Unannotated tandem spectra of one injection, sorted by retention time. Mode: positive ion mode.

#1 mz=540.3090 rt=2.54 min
  Peak m/z  Intensity
   84.0463         17
   85.0670         20
   98.9814         17
  114.1131         19
  119.0933         17
  125.0263         23
  125.0989         17
  126.0265         34
  127.0321        100
  128.0424         17
  136.1173         19
  139.1123         35
  145.0802         16
  153.0469         18
  155.0337         22
  185.0639         17
  185.0953         34
  186.1035         18
  293.2102         20
  294.1331         17
  420.2258         17
  437.2460         61
  438.2518         29
  439.2604         21
  463.2292         19
  481.2334         40
  496.3180         37
  540.3094         24

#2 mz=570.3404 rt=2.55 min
  Peak m/z  Intensity
   76.0248          6
   86.0983         39
   87.1024          4
   93.0705          4
   98.9839          7
  104.1084         23
  105.1132          4
  125.0019         42
  184.0750        100
  186.0809          5

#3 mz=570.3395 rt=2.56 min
  Peak m/z  Intensity
   79.0573          7
   81.0716          7
   86.0986         37
   87.1031          6
   98.9880          5
  104.1079         22
  105.0460          5
  109.1028          7
  125.0016         62
  129.0701          5
  184.0753        100
  185.0790          8
  552.3330          5
  568.3292         16
  570.3395          9

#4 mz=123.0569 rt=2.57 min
  Peak m/z  Intensity
   78.0362         19
   80.0521         74
   81.0530         25
   96.0496         15
  106.0320         17
  123.0568        100

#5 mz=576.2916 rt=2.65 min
  Peak m/z  Intensity
   76.0227         31
   79.0557         53
   83.0524         27
   84.0464         28
   86.0978         41
   91.0552         70
   93.0718         40
   95.0866         52
   98.9855         69
  102.0581         27
  104.1078         56
  105.0463         43
  105.0708         45
  107.0508         25
  115.0583         28
  117.0739         67
  124.0267         26
  129.0700         63
  131.0888         35
  141.0727         32
  149.0983         25
  155.0888         35
  162.0250         46
  167.0884         27
  184.0739        100
  237.1356         28
  574.2734         36
  576.2938         43

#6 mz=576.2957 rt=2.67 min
  Peak m/z  Intensity
   76.0227         76
   79.0535         29
   81.0388         38
   81.0713         22
   83.0504         19
   83.0635         19
   86.1000         42
   91.0565         44
   93.0717         50
   95.0517         41
   98.9854         43
  105.0691         27
  107.0875         30
  109.1039         22
  119.0871         43
  125.0028        100
  141.0709         23
  143.0862         31
  144.0942         19
  145.1024         23
  155.0858         47
  162.0229         28
  171.0800         24
  171.1181         22
  184.0758         90
  185.1288         20
  192.0916         21
  197.1328         23

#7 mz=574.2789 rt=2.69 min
  Peak m/z  Intensity
   76.0245         29
   86.0992         62
   87.1020         13
   91.0542         31
   94.0730         12
   95.0851         31
   98.9884         18
  100.0813         14
  104.1076         36
  105.0709         31
  107.0856         16
  117.0721         18
  121.1045         14
  125.0036         82
  128.0664         15
  129.0720         32
  131.0871         18
  139.1155         18
  141.0760         12
  142.0311         23
  157.1011         17
  168.0961         16
  179.0519         18
  184.0754        100
  185.0798         21
  189.0898         13
  556.2664         14
  571.3394         12

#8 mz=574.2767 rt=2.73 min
  Peak m/z  Intensity
   81.0709         16
   83.0839          9
   86.0972         33
   91.0574         14
   93.0707         12
   97.0686          9
   97.1012          9
   98.9842         21
  104.1079         29
  105.0700         12
  107.0852          8
  109.0633         12
  125.0027         58
  129.0724          8
  131.0840         11
  135.0813          8
  147.0822         12
  147.1160         15
  149.0965          8
  171.0837         10
  180.1756         10
  184.0749        100
  185.0751         29
  185.1238          8
  194.9172          8
  226.1817         15
  243.1361          8
  571.3483         10

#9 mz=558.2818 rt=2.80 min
  Peak m/z  Intensity
   79.0557         22
   81.0721         16
   86.0981         68
   91.0560         33
   93.0717         19
   98.9860         33
  104.1078         17
  105.0695         14
  117.0712          8
  121.0648          7
  125.0004         36
  129.0683          9
  130.0769          6
  131.0857          7
  141.0726          5
  143.0817         12
  147.0825          5
  147.1175          7
  155.0878          9
  166.0759          7
  169.1004         12
  183.1196          6
  184.0749        100
  482.2314          8
  522.2578          5
  541.2718          6
  542.2881          6
  558.2842         13

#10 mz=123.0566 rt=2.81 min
  Peak m/z  Intensity
   78.0347         17
   80.0509         88
   81.0513          4
   96.0464         21
  123.0576        100

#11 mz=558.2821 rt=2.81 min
  Peak m/z  Intensity
   79.0564         43
   86.0982         44
   87.0988         11
   91.0556         24
   93.0714         20
   95.0872         13
   98.9853         51
  104.1080         48
  105.0470         14
  105.0703         25
  117.0703         19
  118.0742         10
  119.0847         15
  121.1024         10
  125.0015         55
  131.0870         15
  133.1012         11
  141.0721         10
  143.0833         20
  145.1056         10
  155.0874         22
  157.1038         24
  171.1190         10
  175.1196         10
  184.0758        100
  195.1196         10
  307.2043         12
  399.2602          9

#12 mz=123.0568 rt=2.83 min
  Peak m/z  Intensity
   78.0326         13
   80.0511         77
   81.0540          5
   95.0550          5
   96.0469         26
  123.0562        100

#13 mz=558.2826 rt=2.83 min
  Peak m/z  Intensity
   79.0556         31
   81.0716         13
   86.0984         41
   91.0556         34
   93.0691         23
   98.9848         36
  104.1090         34
  105.0717         15
  109.0645         14
  117.0701         23
  121.0686         11
  123.0856         15
  125.0021         68
  129.0704         14
  131.0882         22
  133.0631         11
  135.0807         12
  141.0704          8
  143.0875         17
  155.0853         16
  184.0747        100
  207.1140         10
  211.1559         10
  307.2104         11
  399.2552         14
  522.2697         10
  540.2772         11
  558.2830         15

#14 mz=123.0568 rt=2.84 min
  Peak m/z  Intensity
   78.0344         10
   80.0511         45
   81.0553          4
   81.0709          4
   83.0665          4
   92.0571          5
   96.0460         18
   97.0508          4
  105.0468          5
  106.0262          3
  123.0567        100

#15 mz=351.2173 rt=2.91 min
  Peak m/z  Intensity
   79.0577        100
   80.0591         21
   81.0704         80
   83.0756         20
   91.0569         91
   93.0677         26
   95.0871         26
  105.0711         66
  108.0809         21
  109.0933         26
  115.0562         23
  117.0734         53
  119.0850         24
  123.0559         28
  129.0681         72
  131.0867         21
  133.1076         32
  135.0813         28
  157.1008         31
  159.1187         28
  165.0734         33
  171.1132         23
  184.1295         21
  191.0825         24
  205.1268         23
  276.2420         24
  294.2430         39
  349.1943         53

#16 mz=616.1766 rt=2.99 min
  Peak m/z  Intensity
  483.1264         12
  484.1300          6
  496.1534          8
  497.1429         39
  498.1493        100
  499.1529         32
  500.1545          5
  555.1658          4
  557.1630         69
  558.1660         26
  614.1825          5
  616.1767         65

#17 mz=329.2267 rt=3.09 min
  Peak m/z  Intensity
   79.0559         84
   81.0348         33
   81.0720        100
   83.0880         51
   91.0542         71
   93.0721         40
   95.0484         23
   95.0864         76
   97.0119         16
   97.1021         35
  105.0454         19
  105.0712         37
  107.0531         20
  107.0869         19
  109.1018         24
  117.0713         37
  119.0868         54
  121.0277         15
  125.0990         28
  129.0726         22
  131.0854         36
  135.0840         25
  175.1133         19
  179.1473         18
  189.1173         20
  268.1464         14
  275.2076         14
  295.2284         15

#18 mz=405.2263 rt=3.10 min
  Peak m/z  Intensity
   79.0564         79
   81.0346         20
   81.0718         26
   83.0496         16
   91.0574        100
   92.0605         24
   93.0717         51
   95.0476         15
   95.0851         30
  104.0618         21
  105.0457         25
  105.0751         27
  107.0864         25
  108.9619         14
  109.0636         15
  119.0873         17
  123.0834         16
  128.0645         24
  129.0727         25
  131.0900         17
  133.1018         25
  145.0726         25
  149.0978         17
  152.0695         16
  155.0861         19
  167.0920         14
  277.1107         15
  403.2115         16

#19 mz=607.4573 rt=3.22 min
  Peak m/z  Intensity
   79.0556         73
   81.0716        100
   83.0508         29
   83.0867         46
   91.0555         51
   93.0716         69
   95.0504         17
   95.0875         72
   97.0661         19
   97.1027         29
  105.0458         15
  105.0714         37
  107.0875         49
  109.0663         21
  109.1030         47
  117.0706         25
  119.0874         26
  121.1024         26
  125.0972         17
  131.0872         18
  133.1011         36
  151.1115         20
  165.1288         18
  195.1400         17
  277.2172         71
  278.2208         14
  293.2120         14
  295.2298         35

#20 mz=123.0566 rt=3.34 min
  Peak m/z  Intensity
   78.0354         12
   80.0512         60
   95.0615          3
   96.0458         22
  123.0566        100

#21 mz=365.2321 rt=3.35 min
  Peak m/z  Intensity
   79.0558        100
   81.0376         25
   81.0746         42
   83.0494         29
   85.0646         45
   91.0549         57
   93.0713         22
   95.0489         25
   95.0872         62
   97.1030         22
  101.0618         49
  103.0550         22
  105.0708         72
  107.0492         46
  128.0611         33
  129.0714         28
  131.0868         22
  133.0656         25
  145.1010         25
  147.1038         21
  149.0622         21
  157.1055         21
  161.1009         24
  163.0723         21
  171.0787         25
  308.2643         22
  363.2119        100
  365.2279         58

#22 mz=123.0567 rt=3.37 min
  Peak m/z  Intensity
   78.0360          7
   80.0512         54
   96.0456         17
  106.0287          5
  123.0567        100

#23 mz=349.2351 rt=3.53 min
  Peak m/z  Intensity
   79.0561         40
   81.0711         12
   91.0549         21
   92.0599         16
   93.0710         29
   95.0854         11
   97.0314         15
  105.0700         34
  106.0747         11
  107.0501         25
  107.0861         15
  119.0862         14
  123.1164          9
  128.0659          9
  129.0707         17
  131.0890         29
  143.0896         12
  151.9902          9
  155.0018         12
  155.0858         22
  166.0844          9
  181.1023         11
  184.1210         10
  205.1590          9
  260.1724          9
  313.0765          9
  347.2182         13
  349.2345        100

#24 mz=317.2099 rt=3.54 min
  Peak m/z  Intensity
   77.0388         18
   79.0565         41
   81.0709         45
   83.0868         19
   91.0537         41
   93.0735         23
   95.0873         15
  101.0628         17
  105.0718         42
  111.0300         16
  119.0858         20
  121.0657         16
  123.0806         28
  129.9613         14
  132.0842         14
  135.0837         12
  143.0848         13
  147.0788         18
  160.1107         15
  175.1489         15
  179.1447         18
  185.1112         12
  187.1138         18
  193.0351         13
  212.0578         16
  226.0484         13
  227.0252         13
  317.2057        100

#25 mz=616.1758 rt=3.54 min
  Peak m/z  Intensity
  317.2055         12
  318.2137         11
  319.2180          5
  483.1264         13
  484.1309          6
  495.1447          5
  496.1517          8
  497.1407         36
  498.1493        100
  499.1529         30
  500.1564          7
  555.1644          5
  557.1641         71
  558.1678         22
  559.1696          5
  616.1749         50

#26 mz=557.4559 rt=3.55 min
  Peak m/z  Intensity
   79.0551         56
   81.0715        100
   86.0968         14
   87.0444         12
   91.0565         32
   93.0723         79
   95.0868         79
  104.1080         13
  105.0714         72
  107.0871         30
  109.1019         24
  117.0721         28
  119.0875         67
  121.1028         12
  131.0866         65
  133.1039         28
  135.1162         24
  143.0855         29
  145.1036         29
  146.1043         15
  147.1176         42
  161.1325         17
  169.1006         12
  173.1353         25
  175.1479         28
  187.1458         16
  201.1632         13
  557.4564         81

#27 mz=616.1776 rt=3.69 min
  Peak m/z  Intensity
  184.0792          4
  317.2108         41
  318.2117          7
  319.2272        100
  320.2303         19
  469.1148          4
  482.1187          5
  483.1247         14
  484.1275          7
  496.1550         10
  497.1427         32
  498.1516         94
  499.1525         33
  500.1561          6
  557.1645         75
  558.1679         21
  559.1630          4
  614.1766          5
  616.1779         54

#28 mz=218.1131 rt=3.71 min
  Peak m/z  Intensity
   82.0810         13
   83.0561         15
   91.0455         10
   91.0580         10
   94.9459         18
  102.9681         13
  108.9790         11
  116.9730        100
  118.9664         19
  122.1055         12
  126.9681         12
  128.9867         10
  130.9822         11
  132.0036         11
  132.9827         13
  140.9872         15
  143.0007         11
  148.9910         15
  157.0098         10
  170.9925         19
  172.0330         12
  174.0969         15
  176.0295         12
  180.0337         13
  184.9326         10
  188.9845         11
  195.1796         12
  201.0260         14

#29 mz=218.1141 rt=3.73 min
  Peak m/z  Intensity
   79.0563         37
   83.0518         32
   84.0568         17
  105.0473         13
  111.9537         15
  115.9714         13
  116.9731        100
  118.9814         13
  120.9763         14
  122.9635         13
  126.9777         23
  131.0032         21
  132.9996         14
  134.9965         15
  140.9843         19
  143.0027         34
  148.9610         13
  149.0248         17
  150.9589         17
  155.0016         24
  163.0317         17
  165.0103         16
  165.1335         16
  176.9857         18
  177.9931         17
  181.0068         13
  182.9983         12
  196.1772         14

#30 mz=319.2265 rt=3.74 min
  Peak m/z  Intensity
   77.0411         21
   79.0562         39
   81.0714         20
   87.0472         11
   91.0565         69
   93.0714         20
   95.0880         21
  105.0703         12
  106.0666         10
  109.1011         10
  117.0688         15
  119.0598         13
  119.0850         19
  128.0683         16
  129.0715         16
  130.0781         14
  143.0888         14
  154.0623         11
  155.0871         10
  157.1042         10
  159.0781         11
  163.1203         10
  169.0972         11
  191.1888         12
  194.1576         11
  198.1325         10
  317.2078         39
  319.2238        100

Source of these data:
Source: Mus musculus
MS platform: maXis
Preparation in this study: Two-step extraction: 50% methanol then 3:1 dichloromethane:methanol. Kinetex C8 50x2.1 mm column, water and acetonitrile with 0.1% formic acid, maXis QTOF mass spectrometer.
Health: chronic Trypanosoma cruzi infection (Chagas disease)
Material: heart tissue
Data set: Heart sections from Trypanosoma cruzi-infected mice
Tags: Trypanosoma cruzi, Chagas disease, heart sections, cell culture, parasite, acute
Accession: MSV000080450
